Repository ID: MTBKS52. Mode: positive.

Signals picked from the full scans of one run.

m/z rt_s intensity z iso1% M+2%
594.599 886 2.4e1 - - -
580.577 886 2.2e1 - - -
588.558 886 2.1e1 - - -
506.470 886 2.0e1 - - -
540.193 886 1.8e1 - - -
433.229 886 1.3e1 - - -
642.596 886 1.2e1 - - -
660.640 886 1.2e1 - - -
466.270 886 4.9e1 - - -
494.477 886 2.1e1 - - -
241.887 886 2.0e1 - - -
609.635 886 1.2e1 - - -
862.485 886 1.1e1 - - -
311.261 887 4.8e1 - - -
270.096 887 3.7e1 - - -
731.440 887 3.7e1 - - -
562.528 887 2.4e1 - - -
590.557 887 1.9e1 - - -
687.128 887 1.3e1 - - -
286.910 887 1.2e1 - - -
539.195 888 5.4e1 - - -
532.484 888 1.8e1 - - -
271.092 888 1.7e1 - - -
560.517 888 1.7e1 - - -
715.194 888 1.2e1 - - -
561.524 888 1.1e1 - - -
453.786 888 1.7e1 - - -
484.487 888 1.2e1 - - -
506.253 889 3.2e1 - - -
873.502 889 2.2e1 - - -
634.617 889 1.5e1 - - -
312.261 889 1.4e1 - - -
581.577 889 1.2e1 - - -
510.511 889 2.5e1 - - -
552.555 889 2.4e1 1 54 -
492.460 889 2.1e1 - - -
576.547 889 2.1e1 - - -
550.538 889 1.8e1 - - -
600.535 889 1.2e1 - - -
608.615 890 2.8e1 - - -
628.564 890 1.4e1 - - -
552.541 890 3.0e1 - - -
554.571 890 2.7e1 - - -
574.535 890 1.9e1 - - -
765.456 890 1.2e1 - - -
674.661 890 1.2e1 - - -
610.623 891 1.9e1 - - -
639.132 891 1.6e1 - - -
102.128 891 1.4e1 - - -
492.448 891 1.3e1 - - -
578.558 891 2.5e1 - - -
604.577 891 2.0e1 - - -
565.552 891 1.4e1 - - -
498.504 891 1.2e1 - - -
282.279 892 2.2e1 - - -
540.556 892 1.8e1 - - -
558.508 892 1.7e1 - - -
577.539 892 1.5e1 - - -
507.473 892 1.3e1 - - -
528.542 892 1.3e1 - - -
530.471 892 1.1e1 - - -
606.592 892 2.5e1 - - -
496.490 892 2.3e1 - - -
560.513 892 2.0e1 - - -
478.439 892 1.7e1 - - -
138.980 892 1.7e1 - - -
512.517 892 1.7e1 - - -
691.447 892 1.3e1 - - -
508.487 893 3.7e1 - - -
620.612 893 3.3e1 - - -
270.100 893 2.4e1 - - -
241.882 893 1.7e1 - - -
495.470 893 1.3e1 - - -
467.279 893 1.2e1 - - -
682.618 893 1.1e1 - - -
540.203 894 1.3e1 - - -
507.263 894 2.6e1 - - -
286.903 894 2.3e1 - - -
574.529 894 2.0e1 - - -
688.685 894 1.6e1 - - -
511.510 894 1.4e1 - - -
702.681 894 1.1e1 - - -
536.523 895 2.7e1 - - -
616.574 895 2.1e1 - - -
466.260 895 1.7e1 - - -
609.627 895 1.3e1 - - -
675.657 895 1.1e1 - - -
144.982 895 3.0e1 - - -
165.989 895 2.9e1 - - -
596.608 895 2.7e1 - - -
510.492 895 2.6e1 - - -
256.916 895 2.5e1 - - -
595.594 895 1.4e1 - - -
167.986 895 1.3e1 - - -
625.656 895 1.3e1 - - -
567.573 895 1.2e1 - - -
618.597 896 2.4e1 - - -
636.637 896 2.0e1 - - -
676.670 896 1.8e1 - - -
521.503 896 1.5e1 - - -
494.818 896 1.2e1 - - -
767.462 896 1.2e1 - - -
441.295 896 1.1e1 - - -
656.611 896 1.1e1 - - -
548.521 896 3.0e1 - - -
624.631 896 2.2e1 - - -
311.252 896 2.1e1 - - -
207.019 896 1.1e1 - - -
552.552 897 3.7e1 - - -
244.885 897 2.1e1 - - -
612.627 897 1.7e1 - - -
338.344 897 1.5e1 - - -
137.964 897 1.2e1 - - -
647.618 897 1.2e1 - - -
165.997 897 3.4e1 - - -
138.978 897 2.4e1 - - -
468.444 897 2.0e1 - - -
661.646 897 1.7e1 - - -
549.516 897 1.7e1 - - -
586.520 897 1.4e1 - - -
897.439 897 1.2e1 - - -
778.550 897 1.1e1 - - -
145.955 898 4.1e1 - - -
117.960 898 2.2e1 - - -
618.605 898 2.1e1 - - -
839.486 898 1.3e1 - - -
562.527 898 2.7e1 - - -
532.490 898 2.4e1 1 47 -
478.454 898 1.5e1 - - -
544.482 898 1.4e1 - - -
607.595 898 1.4e1 - - -
142.993 899 3.3e1 - - -
642.480 899 2.9e1 - - -
286.912 899 2.1e1 - - -
546.496 899 2.1e1 - - -
558.501 899 1.9e1 - - -
639.156 899 1.8e1 - - -
676.656 899 1.8e1 - - -
496.482 899 2.6e1 - - -
492.444 899 1.8e1 - - -
579.557 899 1.6e1 - - -
113.967 899 1.6e1 - - -
313.907 899 1.3e1 - - -
470.470 899 1.3e1 - - -
337.166 900 3.6e1 - - -
520.489 900 2.6e1 - - -
223.994 900 2.6e1 - - -
167.990 900 2.0e1 - - -
492.460 900 1.8e1 - - -
518.466 900 1.7e1 - - -
658.636 900 2.2e1 - - -
566.565 901 3.4e1 - - -
540.538 901 2.9e1 - - -
574.524 901 2.4e1 - - -
609.617 901 2.1e1 - - -
551.537 901 2.0e1 - - -
146.982 901 2.0e1 - - -
535.501 901 2.0e1 - - -
124.966 901 1.4e1 - - -
538.529 901 4.3e1 - - -
508.490 901 3.5e1 - - -
606.599 901 3.2e1 - - -
548.524 901 2.9e1 - - -
572.526 901 2.2e1 - - -
593.591 901 1.5e1 - - -
514.537 901 1.2e1 - - -
568.577 902 2.5e1 - - -
110.019 902 1.8e1 - - -
688.659 902 1.5e1 - - -
716.704 902 1.2e1 - - -
587.521 902 1.6e1 - - -
652.662 902 1.6e1 - - -
117.960 903 3.4e1 - - -
616.588 903 2.2e1 - - -
492.453 903 2.2e1 - - -
101.965 903 1.3e1 - - -
524.516 903 3.7e1 1 54 -
144.986 903 3.7e1 - - -
598.455 903 3.0e1 - - -
636.642 903 2.8e1 - - -
498.506 903 2.4e1 - - -
603.413 903 2.2e1 - - -
244.882 903 2.0e1 - - -
556.569 903 1.9e1 - - -
575.528 903 1.7e1 - - -
680.705 903 1.6e1 - - -
684.639 903 1.4e1 - - -
102.507 903 1.4e1 - - -
419.317 903 1.1e1 - - -
115.966 904 6.2e1 - - -
101.071 904 4.8e1 - - -
735.465 904 4.5e1 - - -
610.629 904 3.9e1 - - -
606.583 904 3.2e1 - - -
758.573 904 1.2e1 - - -
735.477 904 4.6e1 - - -
634.627 904 4.4e1 - - -
284.911 904 4.2e1 - - -
534.500 904 3.6e1 - - -
552.548 904 3.6e1 1 50 -
